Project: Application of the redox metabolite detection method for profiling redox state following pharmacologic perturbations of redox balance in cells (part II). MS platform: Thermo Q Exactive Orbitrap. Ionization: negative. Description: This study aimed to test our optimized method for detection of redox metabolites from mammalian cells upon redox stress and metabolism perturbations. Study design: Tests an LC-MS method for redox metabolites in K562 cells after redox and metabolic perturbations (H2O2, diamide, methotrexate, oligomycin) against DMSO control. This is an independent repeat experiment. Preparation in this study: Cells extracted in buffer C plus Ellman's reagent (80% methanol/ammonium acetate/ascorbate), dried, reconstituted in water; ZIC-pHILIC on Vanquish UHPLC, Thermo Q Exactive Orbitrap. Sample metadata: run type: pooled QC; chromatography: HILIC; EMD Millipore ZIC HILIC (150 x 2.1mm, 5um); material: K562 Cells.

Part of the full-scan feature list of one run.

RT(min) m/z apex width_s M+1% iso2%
4.97 425.989 2.6e5 16 - -
4.97 553.004 2.5e5 15 - -
5.04 107.036 3.1e5 117 - -
5.07 81.046 5.9e5 37 - -
5.15 89.025 8.7e5 11 - -
5.15 116.929 3.7e5 48 - -
5.18 160.062 2.3e5 15 - -
5.33 135.945 8.0e5 90 - -
5.33 121.030 4.6e5 69 10 -
5.33 129.019 3.1e5 50 - -
5.37 130.088 9.6e6 15 6 -
5.37 237.125 7.7e5 164 - -
5.37 89.021 5.6e5 9 - -
5.37 186.046 5.3e5 13 - -
5.40 89.025 9.3e7 13 3 1
5.40 187.042 2.1e6 13 7 -
5.42 293.176 3.9e5 99 - -
5.44 89.027 7.5e5 13 - -
5.44 89.022 4.5e5 13 - -
5.44 235.122 3.8e5 96 - -
5.47 188.940 4.1e5 46 - -
5.47 169.098 2.6e5 185 - -
5.51 166.055 1.6e6 31 - -
5.51 122.968 3.2e5 48 - -
5.51 89.028 3.2e5 17 - -
5.55 228.932 3.3e5 41 - -
5.80 130.087 6.5e6 15 7 -
5.84 146.966 1.0e6 11 - -
5.84 129.039 6.3e5 9 - -
5.84 217.083 2.5e5 11 - -
5.88 364.992 1.0e7 12 15 9
5.88 274.000 2.2e6 11 12 9
5.88 230.011 6.3e5 10 13 8
5.88 386.974 4.5e5 13 20 12
5.88 123.999 3.6e5 13 - -
5.90 321.002 2.7e5 12 16 9
5.93 364.038 2.3e5 8 12 -
5.95 128.035 8.0e7 13 6 1
5.95 279.060 2.6e6 11 10 2
5.95 150.017 1.5e6 17 5 -
5.95 213.013 1.4e6 13 9 -
5.95 227.961 3.5e5 11 - -
5.95 129.032 3.0e5 11 - -
5.95 339.124 2.9e5 11 13 -
5.98 394.966 8.7e6 4 15 8
5.98 257.982 2.3e6 4 11 9
5.98 148.044 8.5e5 15 - -
5.98 306.986 6.1e5 4 8 6
5.98 430.085 5.7e5 10 21 4
5.98 301.042 5.2e5 13 8 -
5.98 81.046 3.8e5 26 - -
5.98 138.986 3.0e5 9 - -
5.98 416.948 2.3e5 4 18 -
6.06 203.083 1.1e6 17 11 -
6.06 320.063 5.6e5 10 11 -
6.06 190.010 5.5e5 22 - -
6.06 302.052 4.5e5 10 12 -
6.09 94.981 1.3e6 140 - -
6.13 257.982 1.6e6 4 - -
6.13 395.969 1.2e6 4 8 8
6.13 306.986 4.9e5 4 - -
6.24 129.019 5.9e5 22 - -
6.39 146.046 1.4e6 13 6 -
6.39 81.046 3.7e5 42 - -
6.50 73.030 3.9e5 22 - -
6.50 189.041 2.4e5 15 - -
6.53 166.055 1.4e6 61 - -
6.57 91.022 7.6e5 37 - -
6.57 89.024 5.4e5 18 - -
6.64 188.940 3.9e5 125 - -
6.68 243.062 2.6e5 14 11 -
6.71 100.986 3.5e5 15 - -
6.90 116.072 1.6e6 13 6 -
6.90 91.022 7.2e5 13 - -
6.90 73.030 3.7e5 26 - -
6.93 151.026 8.4e5 13 6 -
7.04 228.932 3.2e5 102 - -
7.04 122.968 2.9e5 129 - -
7.10 333.019 2.5e5 14 16 -
7.15 166.055 1.2e6 17 - -
7.22 114.056 2.6e6 13 6 -
7.33 121.030 1.1e6 68 - -
7.33 254.016 3.7e5 107 - -
7.37 242.041 2.3e5 14 11 -
7.41 180.067 1.9e6 15 9 -
7.41 202.049 4.0e5 17 8 -
7.41 151.061 2.7e5 13 - -
7.44 105.019 6.8e5 13 - -
7.52 166.055 1.2e6 13 - -
7.63 91.022 7.9e5 79 - -
7.74 121.030 1.5e6 24 - -
7.74 394.966 1.1e6 4 14 7
7.74 166.054 1.1e6 28 - -
7.88 89.024 5.3e5 13 4 -
7.88 327.057 3.0e5 12 - -
7.92 287.052 3.4e5 12 13 -
7.92 71.014 3.0e5 20 - -
7.92 90.971 2.7e5 33 - -
7.99 167.021 1.1e6 13 5 -
8.06 163.025 3.8e6 15 6 2
8.06 121.030 1.9e6 17 - -
8.06 103.004 9.1e5 15 - -
8.06 355.053 3.8e5 13 19 3
8.16 327.057 4.8e5 9 12 -
8.17 135.030 6.9e6 13 4 1
8.21 121.030 1.7e6 9 - -
8.21 181.072 1.5e6 13 7 -
8.21 270.946 4.5e5 11 - -
8.21 142.999 3.8e5 9 - -
8.25 316.991 6.1e6 14 10 9
8.25 197.987 4.7e6 17 8 4
8.28 338.973 9.3e5 15 - -
8.28 96.970 8.6e5 7 - -
8.28 153.997 7.7e5 17 6 -
8.28 111.009 5.6e5 17 - -
8.28 272.944 3.9e5 12 11 -
8.30 396.932 3.3e5 11 - -
8.32 217.049 9.1e5 13 8 31
8.32 199.805 4.5e5 24 - -
8.32 112.988 3.4e5 11 - -
8.35 208.986 1.2e6 24 7 35
8.35 99.009 1.2e6 11 4 -
8.35 226.013 5.8e5 12 10 31
8.35 134.895 5.1e5 17 - -
8.35 246.057 3.2e5 11 7 31
8.35 85.030 3.2e5 61 - -
8.35 157.037 2.4e5 13 - -
8.35 87.009 2.4e5 116 - -
8.39 226.997 1.7e7 13 7 33
8.39 145.014 1.0e7 13 5 1
8.39 96.970 2.2e6 13 - -
8.39 173.009 1.9e6 50 7 -
8.39 142.999 1.6e6 15 - -
8.39 98.967 8.1e5 13 - -
8.39 91.022 7.5e5 11 - -
8.39 162.839 6.2e5 17 - -
8.39 160.842 5.4e5 17 - -
8.39 89.024 5.4e5 31 - -
8.39 132.868 4.5e5 24 - -
8.39 94.925 4.4e5 11 - -
8.39 115.004 3.2e5 13 - -
8.43 92.928 6.8e5 13 - -
8.43 170.833 3.2e5 17 - -
8.46 94.981 1.3e6 15 - -
8.50 197.808 9.0e5 24 - -
8.50 195.811 6.2e5 24 - -
8.57 215.033 4.3e6 15 7 35
8.57 113.024 4.5e5 9 - -
8.61 118.051 1.3e6 7 6 -
8.64 298.115 8.0e5 10 12 -
8.64 310.078 2.7e5 11 9 -
8.68 121.030 2.7e6 17 - -
8.68 142.999 1.2e6 17 7 -
8.68 130.051 2.8e5 9 - -
8.72 139.985 2.9e6 6 - -
8.72 94.981 1.4e6 22 - -
8.72 113.024 5.2e5 15 - -
8.72 197.022 2.7e5 13 - -
8.74 256.096 3.4e5 11 9 6
8.75 171.007 1.4e6 13 3 -
8.75 318.096 1.1e6 12 10 2
8.75 89.024 9.3e5 17 - -
8.75 387.166 4.2e5 9 15 -
8.79 88.040 2.2e6 13 3 -
8.79 130.062 1.7e6 13 5 -
8.79 283.114 9.5e5 9 9 -
8.79 91.022 8.1e5 9 - -
8.79 310.126 6.6e5 13 12 4
8.79 152.044 3.0e5 13 - -
8.82 130.051 2.5e6 11 7 -
8.82 165.041 2.4e6 15 5 -
8.82 367.106 1.8e6 24 12 3
8.82 310.115 1.1e6 12 12 2
8.82 141.980 9.2e5 11 - -
8.82 366.110 4.9e5 23 - -
8.90 89.024 1.2e6 11 - -
8.90 101.024 4.8e5 28 - -
8.93 139.985 1.2e7 13 2 9
8.93 154.062 9.6e5 26 - -
8.93 254.016 4.4e5 17 - -
8.93 347.026 3.9e5 23 - -
8.93 353.073 3.3e5 25 - -
8.93 123.902 2.6e5 46 - -
8.97 147.030 1.4e6 52 - -
8.97 179.056 9.6e5 28 6 -
8.97 87.009 5.2e5 28 - -
8.97 168.043 3.3e5 13 - -
8.97 161.046 2.7e5 32 - -
8.97 90.971 2.6e5 37 - -
8.97 143.035 2.3e5 30 - -
9.01 206.031 5.9e5 35 - -
9.01 346.056 2.6e5 12 8 -
9.02 325.126 1.2e6 6 11 -
9.02 353.054 7.8e5 28 - -
9.04 319.079 9.0e5 6 11 -
9.04 337.089 5.8e5 6 11 -
9.04 115.004 5.5e5 6 - -
9.04 313.113 5.3e5 5 9 -
9.06 331.072 5.6e6 53 - -
9.06 272.089 3.8e5 53 - -
9.08 145.062 1.1e7 15 5 -
9.08 195.051 1.2e6 19 6 -
9.08 127.051 8.6e5 15 - -
9.08 167.044 7.1e5 11 - -
9.08 128.035 5.7e5 17 - -
9.08 122.033 3.4e5 32 - -
9.08 333.068 3.1e5 15 - -
9.10 662.104 9.3e5 12 25 -
9.11 343.076 6.4e5 5 10 -
9.11 540.054 5.8e5 13 17 -
9.15 124.007 7.3e6 6 - -
9.15 367.052 2.3e6 23 16 10
9.15 332.076 7.0e5 47 - -
9.15 117.019 4.8e5 41 - -
9.15 838.141 2.7e5 9 - -
9.18 365.037 1.0e6 12 20 19
9.18 189.004 8.1e5 19 - -
9.18 73.030 4.4e5 194 - -
9.18 371.084 3.3e5 9 - -
9.18 375.038 2.4e5 8 - -
9.22 124.007 1.4e7 11 - -
9.22 175.017 5.3e6 11 - -
9.22 87.009 3.2e6 15 - -
9.22 175.031 2.9e6 15 - -
9.22 113.024 1.1e6 17 - -
9.22 126.003 7.8e5 15 - -
9.22 85.030 6.5e5 41 - -
9.22 249.022 5.7e5 6 - -
9.22 111.009 5.6e5 35 - -
9.22 375.016 5.1e5 17 - -
9.22 520.036 4.0e5 18 36 3
9.24 456.087 4.3e5 13 - -
9.26 175.025 7.1e8 15 7 1
9.26 351.057 3.1e7 14 13 2
9.26 115.004 1.7e7 15 4 -
9.26 359.043 6.3e6 14 15 2
9.26 174.017 6.2e6 17 - -
9.26 300.040 4.0e6 13 11 4
9.26 129.019 2.1e6 56 - -
9.26 322.022 1.6e6 18 - -
9.26 271.004 1.2e6 13 1 -
9.26 71.014 9.6e5 50 - -
9.26 374.043 7.2e5 19 - -
9.26 385.063 6.1e5 17 - -
9.26 321.014 5.9e5 12 - -
9.26 350.050 5.0e5 12 - -
9.26 469.019 3.6e5 10 4 -
9.26 112.988 3.4e5 15 - -
9.26 264.161 2.4e5 6 - -
9.28 358.047 1.6e6 14 - -
9.29 175.018 5.0e6 15 - -
9.29 131.046 1.5e6 15 - -
9.29 127.004 6.9e5 13 - -
9.29 135.030 6.3e5 22 - -
9.29 253.002 4.3e5 16 - -
9.29 235.121 3.0e5 6 - -
9.29 125.011 2.9e5 15 - -
9.29 375.003 2.5e5 12 - -
9.29 487.201 2.4e5 6 9 -
9.29 501.217 2.3e5 13 10 -
9.33 191.020 2.9e6 41 9 -
9.33 197.007 7.6e5 26 - -
9.33 209.031 5.8e5 19 - -
9.33 175.051 5.6e5 17 - -
9.33 565.037 2.7e5 19 32 -
9.36 373.039 3.9e6 23 - -
9.36 394.966 1.1e6 4 19 -
9.36 372.032 3.9e5 25 - -
9.36 135.971 2.7e5 15 - -
9.36 283.264 2.4e5 16 - -
9.40 571.055 7.6e5 12 21 -
9.47 165.019 1.2e7 98 - -
9.47 341.052 1.0e6 36 - -
9.47 395.022 3.0e5 13 11 -
9.51 91.022 9.2e5 43 - -
9.51 143.108 6.5e5 35 - -
9.51 115.077 4.0e5 439 - -
9.51 100.986 3.0e5 72 - -
9.62 166.023 1.0e6 61 9 -
9.62 214.049 8.6e5 15 - -
9.62 104.035 3.8e5 11 - -
9.62 74.025 2.4e5 11 - -
9.64 344.060 3.4e5 14 13 -
9.69 121.030 4.1e6 30 9 -
9.69 122.985 3.8e5 17 - -
9.69 152.012 2.6e5 15 - -
9.71 350.074 3.8e5 10 14 -
9.73 174.041 2.5e7 11 6 1
9.73 146.046 2.3e7 13 6 1
9.73 96.970 3.9e6 15 - -
9.73 182.059 3.7e6 15 5 1
9.73 244.059 3.2e6 14 8 -
9.73 128.035 2.6e6 13 5 -
9.73 102.056 1.3e6 11 6 -
9.73 130.051 1.2e6 11 6 -
9.73 315.081 9.2e5 10 10 3
9.73 168.028 7.1e5 17 - -
9.73 143.108 6.5e5 46 - -
9.73 78.959 5.4e5 17 - -
9.73 329.112 4.6e5 10 - -
9.73 351.094 4.4e5 14 14 -
9.73 114.020 2.7e5 13 - -
9.73 280.036 2.4e5 14 - -
9.87 121.030 3.9e6 15 - -
9.91 132.030 5.2e6 13 4 1
9.91 503.055 3.5e6 12 18 7
9.91 304.061 1.3e6 12 12 1
9.91 153.997 1.2e6 15 7 6
9.91 129.019 5.6e5 17 - -
9.91 154.012 4.1e5 11 - -
9.91 525.038 3.1e5 13 24 11
9.94 171.007 7.6e5 13 8 -
10.02 426.023 4.3e5 21 12 12
10.07 337.056 3.3e5 12 10 -
10.09 272.003 2.5e5 13 6 -
10.11 443.047 2.4e5 9 9 -
10.12 210.029 2.6e6 11 4 -
10.12 232.011 9.1e5 11 5 -
10.12 135.030 8.1e5 9 4 -
10.12 91.022 8.1e5 50 - -
10.12 78.959 6.7e5 13 - -
10.12 277.944 4.2e5 10 9 12
10.12 421.065 3.6e5 8 8 -
10.12 302.534 3.3e5 12 25 -
10.12 192.018 2.7e5 11 - -
10.16 606.076 2.4e6 13 19 5
10.16 117.019 7.4e5 13 5 -
10.18 628.060 2.6e5 14 19 6
10.20 94.981 1.4e6 171 - -
10.38 129.019 9.2e5 37 - -
10.42 145.014 6.0e5 7 6 -
10.42 87.009 4.1e5 39 - -
10.42 239.017 2.9e5 11 5 10
10.42 156.943 2.9e5 28 - -
10.45 143.108 5.6e5 9 - -
10.49 121.030 1.7e6 9 - -
10.53 90.971 3.6e5 76 - -
10.53 188.940 3.0e5 44 - -
10.53 156.943 2.6e5 22 - -
10.56 100.986 2.9e5 24 - -
10.64 122.968 2.5e5 42 - -
10.71 221.060 2.4e5 12 - -
10.74 147.030 7.6e5 24 - -
10.74 96.970 4.8e5 9 - -
10.78 129.019 6.2e5 11 - -
10.82 133.014 1.8e7 13 4 1
10.82 179.056 1.1e7 13 7 1
10.82 359.120 1.7e6 10 13 4
10.82 115.004 1.6e6 13 5 -
10.82 201.038 8.4e5 13 8 -
10.82 161.046 5.8e5 13 6 -
10.82 241.031 3.5e5 12 10 -
10.82 259.023 3.2e5 21 - -
10.82 235.014 2.7e5 12 - -
10.85 299.015 4.8e5 12 - -
10.89 121.030 1.6e6 44 - -
10.96 263.475 3.4e5 22 - -
11.00 505.989 1.5e6 20 12 4
11.00 96.970 1.1e6 26 - -
11.00 78.959 2.6e5 11 - -
11.02 527.957 7.2e5 23 25 15
11.07 565.050 1.5e6 13 18 5
11.11 135.030 4.3e6 15 4 -
11.11 207.015 1.0e6 15 6 -
11.15 91.022 7.3e5 70 - -
11.18 129.020 2.8e5 20 - -
11.29 96.970 9.9e5 53 - -
11.29 259.023 7.1e5 11 8 -
11.29 425.082 6.1e5 12 14 7
11.33 303.084 3.7e5 11 10 -
11.58 100.986 2.5e5 28 - -
11.73 121.030 1.3e6 9 - -
11.84 611.148 3.0e5 12 23 12
11.91 90.971 2.8e5 28 - -
12.02 118.942 3.3e5 7 - -
12.08 482.962 5.1e5 22 11 6
12.09 96.960 3.8e6 11 - -
12.09 194.928 2.0e6 9 - -
12.09 216.910 1.0e6 11 - -
12.09 118.942 6.3e5 11 - -
12.09 174.938 2.6e5 11 - -
12.09 158.935 2.4e5 18 - -
12.13 173.009 4.5e5 11 6 -
12.13 129.019 3.4e5 22 - -
12.17 191.020 6.5e5 20 8 -
12.17 504.930 2.3e5 26 - -
12.31 96.970 5.7e5 11 - -
12.42 121.030 1.2e6 18 - -
12.46 338.989 2.7e5 40 - -
12.64 94.981 9.8e5 15 - -
12.64 91.022 8.4e5 28 - -
12.64 96.970 5.3e5 162 - -
12.64 197.976 3.5e5 9 - -
12.68 143.108 6.9e5 149 - -
12.68 458.903 6.6e5 27 - -
12.68 460.901 3.8e5 25 - -
12.68 90.971 3.3e5 44 - -
12.71 123.999 1.3e6 11 - -
12.71 73.030 3.7e5 35 - -
12.75 197.987 9.3e7 20 7 5
